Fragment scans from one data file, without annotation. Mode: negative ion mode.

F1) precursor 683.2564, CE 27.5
productMz = { 150.0311,159.0440,160.0519,161.0445,161.0597,163.0394,164.0468,173.0599,175.0755,177.0548,178.0626,192.0785,193.0866,329.1396,359.1503,521.2055 };
rel = { 3,6,23,2,5,2,3,3,21,5,10,5,2,100,22,4 };

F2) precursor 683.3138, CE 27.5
productMz = { 59.0124,71.0124,73.0281,83.0122,85.0280,89.0230,95.0128,96.9587,99.0073,101.0230,113.0231,119.0335,125.0232,129.0178,159.0287,161.0446,191.0551,315.1812,461.2395,623.2925,624.2964 };
rel = { 22,20,7,5,10,11,2,4,4,26,10,4,3,2,2,10,3,17,13,100,6 };

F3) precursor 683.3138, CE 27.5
productMz = { 59.0124,71.0124,73.0281,83.0122,85.0280,89.0230,95.0128,96.9587,99.0073,101.0230,113.0231,119.0335,125.0232,129.0178,159.0287,161.0446,191.0551,315.1812,461.2395,623.2925,624.2964 };
rel = { 22,20,7,5,10,11,2,4,4,26,10,4,3,2,2,10,3,17,13,100,6 };

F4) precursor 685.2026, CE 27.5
productMz = { 59.0124,71.0124,79.9557,80.9637,83.0125,85.0279,89.0230,96.9587,101.0231,109.0282,113.0231,119.0336,125.0231,135.0443,136.0523,150.0311,151.0034,153.0181,156.0111,219.1386,237.1496,241.0022,263.1287,399.2028,443.1905,605.2454,606.2468,685.2026 };
rel = { 40,18,1,2,2,3,22,59,21,1,8,9,1,1,5,1,2,2,1,50,5,30,3,14,5,31,2,100 };

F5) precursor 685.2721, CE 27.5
productMz = { 58.0047,59.0124,93.0332,107.0489,109.0282,119.0492,135.0438,147.0442,149.0598,163.0390,165.0547,193.0501,209.0452,237.0405,315.1819,405.1200,447.2228 };
rel = { 6,2,9,7,2,5,3,7,5,3,100,12,6,7,2,4,11 };

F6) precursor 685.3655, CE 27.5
productMz = { 59.0124,61.9870,71.0124,73.0282,83.0124,85.0280,87.0072,89.0230,97.0282,99.0074,101.0230,113.0230,115.0024,119.0338,125.0232,143.0341,145.0283,161.0445,175.0241,179.0551,227.2012,235.0827,305.0887,397.1351,398.1394,415.1464,416.2525,625.3428 };
rel = { 35,14,25,6,4,7,7,28,4,4,26,11,6,9,9,4,3,5,16,4,83,9,4,100,3,30,5,7 };

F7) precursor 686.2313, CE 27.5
productMz = { 59.0125,71.0124,71.0488,88.0389,89.0230,101.0229,113.0230,146.0811,305.0675,308.1350,380.1564,381.1592 };
rel = { 8,16,3,2,5,5,3,44,3,5,100,3 };

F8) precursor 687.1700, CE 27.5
productMz = { 72.9917,109.0279,109.0645,134.0364,153.0182,163.1118,191.1070,193.1228,207.1016,209.1186,219.1023,237.1127,251.0926,325.0930,361.0699 };
rel = { 2,2,2,2,2,53,2,5,2,2,10,12,7,32,100 };

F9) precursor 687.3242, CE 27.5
productMz = { 57.0332,59.0124,61.9869,71.0124,73.0281,83.0123,85.0281,89.0228,99.0075,99.0438,101.0231,113.0230,125.0231,143.0340,159.0297,161.0445,162.0315,178.0264,179.0343,180.0427,193.0500,195.0654,381.2292,525.2712,543.2811,544.2853,585.2921,687.3248 };
rel = { 38,59,10,40,16,5,20,10,7,46,44,24,44,7,5,21,5,23,5,8,22,14,7,27,100,5,15,41 };

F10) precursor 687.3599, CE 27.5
productMz = { 59.0124,73.0281,83.0488,85.0279,93.0331,99.0073,99.0437,111.0438,137.0232,143.0339,155.0339,173.0446,277.2183 };
rel = { 4,18,6,4,45,5,5,18,15,3,10,100,2 };

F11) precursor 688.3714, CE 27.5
productMz = { 61.9869,577.3728,625.3796 };
rel = { 100,4,4 };

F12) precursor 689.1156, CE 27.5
productMz = { 109.0281,119.0490,121.0282,123.0438,125.0232,129.0332,135.0440,145.0285,146.0364,147.0441,148.0475,152.0105,153.0186,159.0442,177.0187,269.0472,269.0820,270.0852,271.0253,287.0568,313.0720,331.0462 };
rel = { 26,4,3,2,2,7,2,7,9,100,2,2,3,22,3,9,64,4,5,2,31,11 };

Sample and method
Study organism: Ginkgo biloba
Acquired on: Q Exactive
Dataset: Reference metabolome of Ginkgo biloba, several tissues, redundant spectra removed
